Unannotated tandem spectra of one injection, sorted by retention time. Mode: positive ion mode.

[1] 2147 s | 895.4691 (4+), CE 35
peak_list <- data.frame(m_z = c(754.5883, 755.3845, 816.6739, 834.1404, 849.8480, 854.3794, 858.8616, 945.4875, 1088.0641, 1111.8336, 1132.5940, 1144.8689, 1224.8025, 1988.7551),
  intensity = c(12.76, 11.11, 100.00, 23.05, 10.19, 12.99, 30.03, 13.17, 9.77, 51.51, 48.34, 67.14, 10.21, 10.18))

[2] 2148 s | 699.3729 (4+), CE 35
peak_list <- data.frame(m_z = c(543.2984, 686.4749, 690.7764, 740.1355, 745.7257, 746.3604, 769.6487, 798.6059, 854.6902, 860.0698, 860.7283, 1826.7019, 1930.3553, 1962.4445),
  intensity = c(2.23, 4.08, 5.95, 3.87, 10.52, 5.06, 7.81, 3.90, 10.55, 9.90, 100.00, 3.64, 4.87, 2.00))

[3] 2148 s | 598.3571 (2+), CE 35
peak_list <- data.frame(m_z = c(244.1383, 440.2441, 498.3945, 525.3391, 544.4951, 553.4225, 589.5392, 643.4047, 652.3934, 756.4869, 757.6049, 867.6071, 952.5765, 953.7204),
  intensity = c(27.25, 27.86, 4.05, 3.36, 3.66, 6.79, 4.57, 10.25, 3.63, 64.16, 3.96, 2.95, 100.00, 8.83))

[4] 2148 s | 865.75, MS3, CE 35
peak_list <- data.frame(m_z = c(331.7807, 332.4941, 596.3948, 640.4228, 755.4288, 784.1136, 788.2037, 800.7469, 827.8321, 838.8141, 844.3835, 850.7169, 853.6437, 856.3877),
  intensity = c(26.81, 48.97, 24.54, 28.56, 54.64, 30.86, 50.05, 49.32, 23.83, 30.05, 100.00, 38.70, 46.44, 32.91))

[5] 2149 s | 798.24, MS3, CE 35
peak_list <- data.frame(m_z = c(501.3683, 543.6348, 576.6002, 627.2906, 631.3754, 640.6699, 641.6509, 693.5181, 697.5371, 754.3548, 759.7791, 771.4403, 784.3400, 788.8967),
  intensity = c(9.33, 5.65, 2.30, 2.70, 18.14, 100.00, 2.54, 2.93, 12.00, 4.81, 2.98, 2.78, 13.85, 2.71))

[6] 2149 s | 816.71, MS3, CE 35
peak_list <- data.frame(m_z = c(640.3843, 658.4457, 693.4152, 732.4520, 743.4891, 749.6171, 755.4003, 756.2778, 767.9417, 773.0259, 779.1484, 801.3708, 804.9128, 807.6501),
  intensity = c(1.62, 1.77, 3.79, 4.10, 2.13, 11.08, 100.00, 6.05, 2.05, 5.21, 4.37, 3.65, 1.90, 2.15))

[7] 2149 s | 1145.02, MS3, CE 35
peak_list <- data.frame(m_z = c(391.7546, 732.4554, 964.8967, 969.1968, 1008.7985, 1063.1172, 1065.5854, 1074.3992, 1077.1809, 1083.5354, 1084.2777, 1124.7526, 1128.5076, 1131.0696),
  intensity = c(2.15, 1.53, 1.71, 2.62, 2.07, 2.82, 1.87, 1.68, 7.50, 100.00, 3.36, 2.18, 1.81, 3.83))

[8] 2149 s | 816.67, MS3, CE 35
peak_list <- data.frame(m_z = c(640.2985, 664.5063, 702.3076, 717.7453, 732.5757, 743.5084, 745.8680, 749.4326, 755.3051, 756.3192, 773.2033, 778.9381, 799.2281, 807.3329),
  intensity = c(2.35, 1.69, 1.77, 3.32, 3.52, 1.93, 2.16, 13.92, 100.00, 5.00, 3.37, 8.59, 1.71, 2.14))

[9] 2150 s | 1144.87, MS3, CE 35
peak_list <- data.frame(m_z = c(461.3058, 605.7736, 949.3176, 992.5459, 1020.7034, 1052.3071, 1068.3534, 1071.6646, 1077.6760, 1082.9012, 1083.5436, 1089.5914, 1092.7495, 1132.8325),
  intensity = c(2.62, 4.37, 3.00, 6.58, 3.75, 3.78, 3.87, 5.54, 25.15, 12.15, 100.00, 2.58, 3.92, 5.12))

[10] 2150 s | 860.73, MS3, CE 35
peak_list <- data.frame(m_z = c(745.9775, 749.5089, 750.3941, 755.5331, 793.1739, 798.3572, 811.5579, 817.0794, 822.1214, 823.0438, 839.3468, 845.0413, 848.5954, 851.2115),
  intensity = c(5.56, 35.60, 6.13, 100.00, 17.61, 19.98, 4.90, 9.92, 5.05, 15.16, 7.42, 10.69, 20.70, 5.28))

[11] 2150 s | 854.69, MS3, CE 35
peak_list <- data.frame(m_z = c(316.4080, 677.1263, 696.3577, 717.0651, 729.6616, 739.7419, 743.9432, 749.8405, 780.6595, 787.1453, 789.4080, 798.5907, 816.8655, 842.8149),
  intensity = c(6.35, 8.98, 13.01, 7.86, 27.22, 27.17, 25.20, 100.00, 11.06, 10.58, 30.93, 32.96, 22.73, 17.13))

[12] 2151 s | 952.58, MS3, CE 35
peak_list <- data.frame(m_z = c(537.4973, 624.4420, 643.4645, 722.5897, 734.4750, 737.5129, 740.4945, 752.4931, 756.5072, 839.7388, 917.4145, 924.7134, 934.6094, 935.6928),
  intensity = c(16.10, 29.91, 11.93, 10.57, 11.11, 12.12, 60.55, 19.23, 45.78, 14.97, 10.52, 35.18, 100.00, 14.62))

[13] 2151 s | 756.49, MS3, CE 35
peak_list <- data.frame(m_z = c(541.4872, 544.4936, 556.5153, 625.4413, 628.4698, 643.6234, 657.3416, 703.5162, 711.5330, 720.5139, 721.5109, 728.5798, 738.5923, 739.5661),
  intensity = c(10.53, 8.59, 12.21, 6.05, 8.18, 9.16, 13.39, 11.44, 7.22, 14.87, 9.48, 17.22, 100.00, 10.71))

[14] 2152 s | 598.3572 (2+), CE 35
peak_list <- data.frame(m_z = c(244.1217, 440.2449, 498.4556, 544.3887, 553.4153, 589.4998, 643.4899, 652.2540, 756.5049, 757.5731, 867.6762, 934.6607, 952.5895, 953.6343),
  intensity = c(24.22, 24.93, 3.87, 4.34, 7.71, 2.68, 9.60, 3.54, 69.29, 3.45, 2.89, 2.08, 100.00, 9.74))

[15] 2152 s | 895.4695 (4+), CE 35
peak_list <- data.frame(m_z = c(754.5663, 816.6691, 849.7372, 854.3611, 858.8701, 945.4005, 1088.0747, 1111.8418, 1132.5186, 1144.9010, 1224.4396, 1915.7019, 1988.8508, 1990.0128),
  intensity = c(13.22, 100.00, 13.35, 14.72, 25.46, 13.67, 12.94, 51.61, 41.75, 60.60, 14.14, 13.24, 16.69, 27.03))

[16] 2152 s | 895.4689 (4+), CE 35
peak_list <- data.frame(m_z = c(702.1978, 725.7892, 754.6657, 816.7335, 834.1704, 849.8736, 854.5344, 859.0020, 945.4758, 1088.3591, 1111.9817, 1132.6517, 1144.9927, 1983.1707),
  intensity = c(10.11, 10.96, 14.81, 100.00, 25.07, 19.85, 12.62, 32.03, 10.05, 11.18, 61.43, 54.25, 53.81, 20.68))

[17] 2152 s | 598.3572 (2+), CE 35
peak_list <- data.frame(m_z = c(244.2227, 440.2964, 441.3571, 498.5843, 525.4592, 544.3985, 553.3613, 589.3100, 643.4021, 644.4164, 756.4885, 757.5589, 952.5837, 953.6052),
  intensity = c(32.20, 32.03, 5.24, 3.19, 2.54, 4.11, 7.48, 2.99, 10.14, 2.90, 61.82, 19.04, 100.00, 36.87))

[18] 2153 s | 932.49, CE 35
peak_list <- data.frame(m_z = c(640.4969, 751.1205, 774.4293, 798.2325, 803.7392, 822.8517, 827.3942, 860.3557, 865.6720, 866.5277, 870.7402, 891.2498, 892.8328, 895.6108),
  intensity = c(6.17, 10.17, 6.92, 60.01, 8.51, 7.16, 11.51, 40.58, 100.00, 7.34, 11.85, 8.36, 7.93, 22.51))

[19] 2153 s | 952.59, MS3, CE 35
peak_list <- data.frame(m_z = c(537.4575, 624.6018, 643.4581, 734.6013, 735.5362, 737.4304, 740.5825, 752.4875, 756.6277, 839.5832, 916.5765, 924.6838, 934.6456, 935.5901),
  intensity = c(18.85, 20.81, 12.87, 12.85, 16.02, 16.28, 56.79, 15.58, 38.94, 28.66, 9.07, 24.44, 100.00, 19.95))

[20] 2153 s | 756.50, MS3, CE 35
peak_list <- data.frame(m_z = c(506.3740, 538.5706, 541.4448, 544.4824, 556.3663, 592.9245, 608.3867, 610.4803, 643.4089, 720.5145, 721.5823, 728.5739, 738.5506, 739.5729),
  intensity = c(5.30, 6.40, 11.40, 6.68, 10.21, 5.86, 10.44, 7.03, 8.73, 9.86, 14.23, 10.66, 100.00, 8.40))

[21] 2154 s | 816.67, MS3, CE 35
peak_list <- data.frame(m_z = c(640.9393, 658.3537, 699.9658, 706.6616, 724.9034, 745.3195, 749.3478, 750.0314, 755.3273, 757.0985, 778.9662, 792.8980, 799.2942, 804.7234),
  intensity = c(3.42, 3.09, 1.24, 2.68, 1.36, 1.58, 14.00, 3.17, 100.00, 2.20, 8.01, 1.71, 1.72, 1.98))

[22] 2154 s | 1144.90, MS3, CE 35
peak_list <- data.frame(m_z = c(839.6606, 966.6770, 985.6876, 1007.5906, 1015.5815, 1065.4127, 1071.4955, 1077.5261, 1083.4093, 1084.2400, 1094.6409, 1107.5945, 1125.9758, 1132.4084),
  intensity = c(1.40, 1.64, 1.95, 1.88, 5.57, 1.84, 8.27, 10.61, 100.00, 2.56, 1.99, 1.64, 1.64, 1.58))

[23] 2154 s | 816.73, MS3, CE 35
peak_list <- data.frame(m_z = c(429.4271, 464.4565, 640.8538, 664.3642, 693.6714, 702.1245, 732.7021, 749.4383, 755.3380, 759.6608, 760.3480, 773.1701, 801.1756, 804.9787),
  intensity = c(1.35, 1.35, 2.52, 3.96, 2.27, 2.01, 3.57, 16.28, 100.00, 1.40, 1.40, 2.48, 3.84, 1.81))

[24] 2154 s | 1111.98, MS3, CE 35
peak_list <- data.frame(m_z = c(825.2817, 890.1322, 904.7561, 1007.0587, 1020.9912, 1021.6715, 1027.0024, 1038.6284, 1044.7196, 1050.5479, 1062.5865, 1074.1963, 1093.8451, 1096.9597),
  intensity = c(1.66, 1.74, 1.78, 3.06, 2.59, 1.90, 1.63, 3.36, 9.98, 100.00, 2.73, 7.53, 2.72, 6.09))

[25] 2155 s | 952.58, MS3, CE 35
peak_list <- data.frame(m_z = c(537.4301, 624.4636, 643.4836, 737.6764, 740.5306, 742.4328, 752.5630, 756.5558, 839.6097, 853.5093, 916.5057, 924.7167, 934.5842, 935.7414),
  intensity = c(15.21, 29.83, 8.91, 10.34, 58.15, 11.38, 26.29, 40.48, 20.04, 10.89, 9.35, 25.42, 100.00, 15.73))

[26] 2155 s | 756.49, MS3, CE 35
peak_list <- data.frame(m_z = c(505.9735, 526.3334, 541.4929, 544.3484, 556.4135, 608.1888, 625.6382, 628.4757, 657.4190, 720.4869, 721.4188, 728.6083, 738.4815, 739.3516),
  intensity = c(9.11, 7.39, 12.90, 7.35, 11.23, 9.23, 9.72, 7.36, 8.89, 9.53, 8.19, 9.63, 100.00, 8.44))

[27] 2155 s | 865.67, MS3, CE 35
peak_list <- data.frame(m_z = c(332.2674, 538.5598, 755.4155, 773.1946, 794.9933, 805.9420, 806.6143, 817.0132, 821.8860, 827.9626, 828.7180, 844.7053, 851.0537, 853.7896),
  intensity = c(26.27, 15.64, 27.69, 17.96, 24.29, 27.78, 47.12, 41.80, 72.46, 94.43, 16.96, 24.94, 16.83, 100.00))

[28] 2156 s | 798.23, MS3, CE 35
peak_list <- data.frame(m_z = c(511.5674, 613.4327, 618.6717, 626.6702, 632.0436, 632.8045, 640.6900, 683.0352, 688.6755, 716.2480, 733.5986, 771.0148, 780.6122, 789.6041),
  intensity = c(2.42, 3.43, 3.42, 2.55, 14.27, 4.39, 100.00, 5.04, 6.20, 6.60, 3.36, 2.87, 1.88, 2.95))

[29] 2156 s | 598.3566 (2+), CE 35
peak_list <- data.frame(m_z = c(244.2302, 440.2908, 498.3789, 525.4003, 544.3347, 553.4432, 589.4719, 643.4846, 652.4309, 756.5179, 757.4874, 853.4897, 952.6187, 953.6411),
  intensity = c(26.83, 30.30, 3.26, 2.59, 3.35, 6.79, 3.70, 8.47, 2.99, 68.51, 4.51, 1.90, 100.00, 9.70))

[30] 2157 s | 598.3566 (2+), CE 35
peak_list <- data.frame(m_z = c(244.1476, 440.2760, 441.2770, 498.3295, 525.6596, 544.3774, 553.3759, 589.6628, 643.4838, 652.3600, 756.5333, 757.5645, 952.6089, 953.7239),
  intensity = c(31.42, 36.40, 5.08, 2.73, 4.91, 4.29, 8.09, 4.99, 7.67, 2.99, 69.53, 22.56, 100.00, 40.38))

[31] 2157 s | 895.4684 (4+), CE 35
peak_list <- data.frame(m_z = c(701.8896, 754.9163, 816.7158, 834.2535, 849.7510, 854.6802, 858.9908, 1083.5568, 1111.9668, 1132.5348, 1133.4374, 1144.9906, 1224.9861, 1998.9885),
  intensity = c(9.52, 14.37, 100.00, 16.56, 18.79, 10.71, 34.64, 9.57, 71.83, 45.92, 12.22, 61.33, 9.54, 16.38))

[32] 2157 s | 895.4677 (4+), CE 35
peak_list <- data.frame(m_z = c(640.6475, 664.2179, 725.5579, 754.6641, 816.6674, 834.1213, 849.7598, 854.3488, 858.8018, 945.4792, 1088.1335, 1111.8279, 1132.4934, 1144.9067),
  intensity = c(10.11, 8.99, 9.94, 12.02, 100.00, 17.70, 18.04, 9.35, 31.74, 10.02, 10.54, 62.89, 40.41, 59.67))

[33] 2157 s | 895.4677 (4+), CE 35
peak_list <- data.frame(m_z = c(640.7720, 754.9111, 816.6158, 817.2620, 834.2610, 849.8499, 854.4294, 859.0463, 945.4163, 1088.3602, 1111.9871, 1132.6370, 1144.8103, 1145.5576),
  intensity = c(14.59, 22.55, 100.00, 35.79, 31.32, 22.02, 23.85, 43.41, 14.56, 25.98, 78.61, 59.33, 51.95, 48.66))

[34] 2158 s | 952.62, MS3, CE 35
peak_list <- data.frame(m_z = c(537.5339, 624.5020, 643.3246, 722.5568, 737.4521, 738.5638, 740.5858, 752.5728, 756.6078, 839.6910, 916.5367, 924.6696, 934.5723, 935.6873),
  intensity = c(15.33, 28.69, 12.34, 7.59, 14.06, 8.81, 54.74, 16.89, 41.55, 19.60, 14.28, 28.30, 100.00, 14.82))

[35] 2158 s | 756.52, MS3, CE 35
peak_list <- data.frame(m_z = c(506.4135, 539.2167, 541.4501, 544.4251, 556.4337, 608.4013, 625.3990, 657.3447, 703.4365, 720.4766, 721.4032, 728.4661, 738.4848, 739.4343),
  intensity = c(6.86, 7.34, 10.23, 10.60, 6.51, 6.79, 8.73, 5.24, 7.86, 6.21, 13.83, 11.45, 100.00, 12.15))

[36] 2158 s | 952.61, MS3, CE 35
peak_list <- data.frame(m_z = c(537.4277, 624.4814, 643.5952, 722.3879, 734.4258, 737.4745, 740.6593, 742.4725, 752.6213, 756.6189, 839.5324, 924.6418, 934.6047, 935.7365),
  intensity = c(22.51, 31.91, 17.14, 11.51, 9.58, 15.03, 38.01, 9.57, 21.42, 50.29, 25.54, 41.97, 100.00, 12.25))

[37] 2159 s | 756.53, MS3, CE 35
peak_list <- data.frame(m_z = c(497.0766, 539.3243, 541.4439, 544.3458, 556.2919, 625.4858, 643.4368, 657.5089, 703.5196, 720.5862, 721.5312, 728.6323, 738.4718, 739.6174),
  intensity = c(6.47, 7.16, 17.90, 12.29, 11.59, 8.97, 9.59, 6.09, 10.72, 8.94, 10.25, 17.20, 100.00, 7.60))

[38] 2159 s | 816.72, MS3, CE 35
peak_list <- data.frame(m_z = c(596.8295, 640.6419, 690.1049, 692.1418, 693.7361, 731.5134, 743.3250, 749.3838, 755.3483, 756.4372, 757.1825, 760.9451, 767.6684, 779.4517),
  intensity = c(1.65, 4.60, 3.25, 1.41, 1.57, 2.82, 1.66, 7.39, 100.00, 2.02, 2.70, 1.66, 1.54, 1.45))

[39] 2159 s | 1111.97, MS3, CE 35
peak_list <- data.frame(m_z = c(497.2876, 713.5969, 917.5514, 997.2297, 1012.5880, 1038.7893, 1039.9309, 1044.9443, 1050.5375, 1051.6106, 1068.0374, 1074.3363, 1089.9165, 1096.9432),
  intensity = c(2.68, 1.92, 2.53, 5.14, 2.41, 1.73, 2.89, 7.89, 100.00, 4.65, 3.42, 3.70, 1.86, 3.41))

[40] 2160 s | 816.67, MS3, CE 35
peak_list <- data.frame(m_z = c(693.0519, 712.2908, 732.7410, 734.8220, 749.3777, 755.2708, 756.2369, 763.6306, 779.0234, 779.7099, 783.0673, 798.5334, 801.8542, 804.9792),
  intensity = c(1.72, 1.64, 3.79, 2.29, 10.53, 100.00, 1.63, 1.29, 2.19, 1.89, 2.70, 1.71, 4.81, 1.31))

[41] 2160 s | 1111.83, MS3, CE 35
peak_list <- data.frame(m_z = c(890.3184, 948.6786, 954.4369, 963.8875, 982.2151, 995.8583, 1030.1592, 1038.8256, 1041.0524, 1044.5491, 1050.4504, 1051.4003, 1052.2363, 1083.3838),
  intensity = c(2.76, 1.88, 4.44, 2.36, 6.68, 3.04, 4.39, 2.45, 3.58, 24.57, 100.00, 4.71, 1.96, 3.33))

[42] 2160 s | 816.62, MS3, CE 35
peak_list <- data.frame(m_z = c(631.8176, 640.7957, 697.0516, 717.5024, 718.3002, 743.4220, 746.3047, 755.4048, 773.1917, 778.5643, 779.3198, 801.5154, 804.4960, 805.1970),
  intensity = c(2.22, 4.43, 2.03, 4.03, 3.28, 2.86, 2.18, 100.00, 1.73, 2.17, 5.22, 5.17, 3.49, 1.95))

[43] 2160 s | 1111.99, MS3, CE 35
peak_list <- data.frame(m_z = c(631.6581, 909.7867, 931.9358, 945.2523, 966.1237, 996.1008, 1030.2485, 1038.4659, 1044.6958, 1045.3838, 1050.5186, 1073.8915, 1083.5737, 1099.8081),
  intensity = c(2.55, 2.82, 1.81, 1.94, 2.19, 4.17, 2.66, 6.54, 12.68, 2.80, 100.00, 2.24, 2.49, 4.46))

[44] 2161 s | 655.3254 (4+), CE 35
peak_list <- data.frame(m_z = c(594.9101, 614.5434, 637.9516, 642.3099, 646.6730, 719.3671, 747.0751, 753.1394, 790.0791, 796.0887, 819.1028, 825.0811, 1980.5902, 1981.8992),
  intensity = c(6.67, 3.78, 13.77, 7.98, 19.20, 9.40, 4.17, 14.51, 9.59, 100.00, 27.10, 96.63, 7.76, 6.05))

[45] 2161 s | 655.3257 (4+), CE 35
peak_list <- data.frame(m_z = c(594.8407, 619.1252, 637.9268, 642.2867, 646.6779, 719.4443, 753.2107, 790.0402, 796.1646, 819.1533, 824.5721, 825.2071, 1967.8821, 1999.9095),
  intensity = c(5.79, 6.18, 7.80, 7.55, 19.52, 8.43, 15.80, 7.97, 97.90, 33.67, 7.07, 100.00, 7.86, 6.01))

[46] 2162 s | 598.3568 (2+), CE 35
peak_list <- data.frame(m_z = c(244.1321, 440.2949, 441.3232, 498.5029, 544.3923, 553.3874, 589.5758, 643.4572, 652.2717, 710.1150, 756.5159, 757.5535, 952.6311, 953.6736),
  intensity = c(31.08, 37.50, 7.23, 6.99, 6.71, 7.09, 5.90, 10.79, 3.62, 3.81, 70.41, 21.20, 100.00, 46.07))

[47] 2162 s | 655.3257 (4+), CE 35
peak_list <- data.frame(m_z = c(594.8122, 637.9715, 642.1119, 646.6721, 719.3022, 746.9683, 752.9126, 789.9861, 795.9518, 812.8483, 819.0076, 824.9886, 1976.1058, 1998.7814),
  intensity = c(6.58, 11.63, 10.72, 11.49, 9.22, 5.83, 19.35, 9.59, 98.19, 4.88, 30.40, 100.00, 8.29, 11.76))

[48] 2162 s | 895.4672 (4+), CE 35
peak_list <- data.frame(m_z = c(725.7903, 755.3721, 816.7870, 834.3381, 849.9156, 859.0483, 1111.9340, 1132.6040, 1145.0981, 1224.4469, 1950.0211, 1957.7610, 1975.0133, 1994.4462),
  intensity = c(9.67, 11.68, 100.00, 20.29, 17.86, 34.52, 43.75, 32.62, 50.34, 13.29, 11.65, 12.60, 9.92, 51.81))

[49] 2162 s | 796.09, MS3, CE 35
peak_list <- data.frame(m_z = c(599.6719, 671.5674, 705.1022, 708.6791, 714.3377, 715.1428, 719.4759, 722.8267, 728.6884, 735.6257, 742.0147, 752.9480, 780.8136, 784.1110),
  intensity = c(15.76, 4.62, 4.77, 15.32, 18.03, 12.48, 4.75, 22.55, 100.00, 4.25, 14.54, 15.61, 8.61, 13.33))

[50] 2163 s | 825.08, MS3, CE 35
peak_list <- data.frame(m_z = c(599.2891, 702.7109, 731.6082, 737.8298, 746.0004, 751.7549, 757.8951, 759.9246, 781.9943, 790.3846, 793.3463, 809.7335, 813.0870, 816.2740),
  intensity = c(14.93, 10.58, 9.92, 10.87, 22.97, 38.31, 100.00, 13.71, 37.79, 16.42, 13.88, 12.29, 65.53, 14.67))

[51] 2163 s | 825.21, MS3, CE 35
peak_list <- data.frame(m_z = c(599.5327, 619.0708, 648.2718, 737.6984, 746.1674, 748.8036, 751.7877, 753.6458, 757.7495, 758.5167, 770.6507, 786.9275, 796.2512, 813.2316),
  intensity = c(24.58, 7.77, 11.05, 23.17, 10.46, 12.48, 34.08, 16.10, 100.00, 11.68, 13.88, 10.75, 10.89, 19.09))

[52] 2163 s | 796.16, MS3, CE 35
peak_list <- data.frame(m_z = c(599.6591, 671.8984, 681.2199, 708.8311, 714.6486, 722.6172, 723.2989, 728.7109, 735.8160, 742.1238, 752.2010, 757.1182, 781.0222, 784.2159),
  intensity = c(4.24, 4.21, 6.08, 8.28, 6.60, 24.38, 6.71, 100.00, 4.49, 3.99, 5.44, 3.92, 8.62, 3.92))

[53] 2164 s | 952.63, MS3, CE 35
peak_list <- data.frame(m_z = c(537.3777, 624.4774, 643.6218, 734.6442, 738.7075, 740.5546, 752.4909, 756.5307, 839.4887, 907.6433, 916.5874, 924.7382, 934.5410, 935.4719),
  intensity = c(14.97, 18.68, 19.04, 13.42, 9.67, 63.87, 12.56, 38.35, 30.54, 12.59, 9.39, 28.12, 100.00, 18.40))

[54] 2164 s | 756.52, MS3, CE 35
peak_list <- data.frame(m_z = c(410.2755, 538.4494, 541.4501, 544.5312, 556.5259, 625.5156, 643.3672, 657.3365, 703.2692, 720.4969, 721.4303, 728.5313, 738.4703, 739.5461),
  intensity = c(9.86, 6.92, 9.88, 14.84, 18.71, 10.25, 5.77, 5.68, 10.57, 10.89, 19.85, 16.15, 100.00, 21.79))

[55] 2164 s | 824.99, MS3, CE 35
peak_list <- data.frame(m_z = c(589.0922, 702.5277, 737.4391, 747.3901, 751.1984, 751.8198, 757.6208, 771.9396, 779.8763, 782.1465, 783.9644, 794.1453, 807.1999, 813.0356),
  intensity = c(11.94, 38.84, 13.10, 12.79, 12.34, 25.02, 96.29, 15.37, 12.20, 15.88, 16.44, 14.73, 25.05, 100.00))

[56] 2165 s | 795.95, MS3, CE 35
peak_list <- data.frame(m_z = c(599.4289, 671.5758, 709.0485, 716.6878, 719.4504, 722.9080, 728.7195, 741.8811, 747.3200, 769.5765, 770.7883, 783.7601, 784.6830, 786.6090),
  intensity = c(4.69, 6.60, 4.76, 6.07, 4.48, 22.42, 100.00, 7.34, 5.13, 5.89, 5.71, 8.87, 8.01, 6.87))

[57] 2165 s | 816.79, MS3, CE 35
peak_list <- data.frame(m_z = c(601.2170, 611.4867, 640.6044, 667.5543, 672.2985, 683.8309, 726.3203, 732.5027, 746.1382, 749.6098, 755.3605, 756.1450, 779.2481, 805.1663),
  intensity = c(1.97, 1.81, 4.32, 2.14, 1.70, 2.60, 3.03, 2.40, 4.68, 15.88, 100.00, 7.81, 6.01, 9.49))

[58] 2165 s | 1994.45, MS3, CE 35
peak_list <- data.frame(m_z = c(1904.9285, 1913.0029, 1915.6086, 1943.6101, 1951.5525, 1961.8486, 1967.1377, 1968.2605, 1975.1711, 1985.6521, 1987.1257, 1987.7566, 1988.5896, 1989.5837),
  intensity = c(18.58, 17.63, 19.62, 20.97, 46.39, 100.00, 36.94, 22.36, 21.46, 27.64, 17.55, 38.62, 42.87, 56.54))

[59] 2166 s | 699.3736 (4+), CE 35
peak_list <- data.frame(m_z = c(636.3148, 674.3099, 686.2005, 690.7206, 739.6485, 745.6996, 769.3391, 798.3304, 854.0276, 854.6779, 860.3913, 1988.8676, 1991.1165, 1998.2802),
  intensity = c(2.92, 2.22, 4.22, 2.38, 4.26, 12.93, 7.15, 4.23, 5.04, 7.56, 100.00, 3.41, 4.23, 2.99))

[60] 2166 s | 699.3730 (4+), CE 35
peak_list <- data.frame(m_z = c(543.3649, 636.2996, 686.3193, 690.6346, 739.8269, 745.8059, 769.3881, 798.0646, 798.6934, 854.5818, 860.4435, 861.4847, 1890.7688, 1989.6971),
  intensity = c(1.94, 3.03, 5.84, 3.21, 3.08, 13.02, 5.22, 1.87, 4.37, 9.94, 100.00, 2.92, 2.29, 2.61))

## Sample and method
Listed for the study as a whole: food metagenome, blank sample
MS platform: LTQ-FT (Thermo Fisher Scientific)
Sample: food: Yogurt; organism: food metagenome
Study: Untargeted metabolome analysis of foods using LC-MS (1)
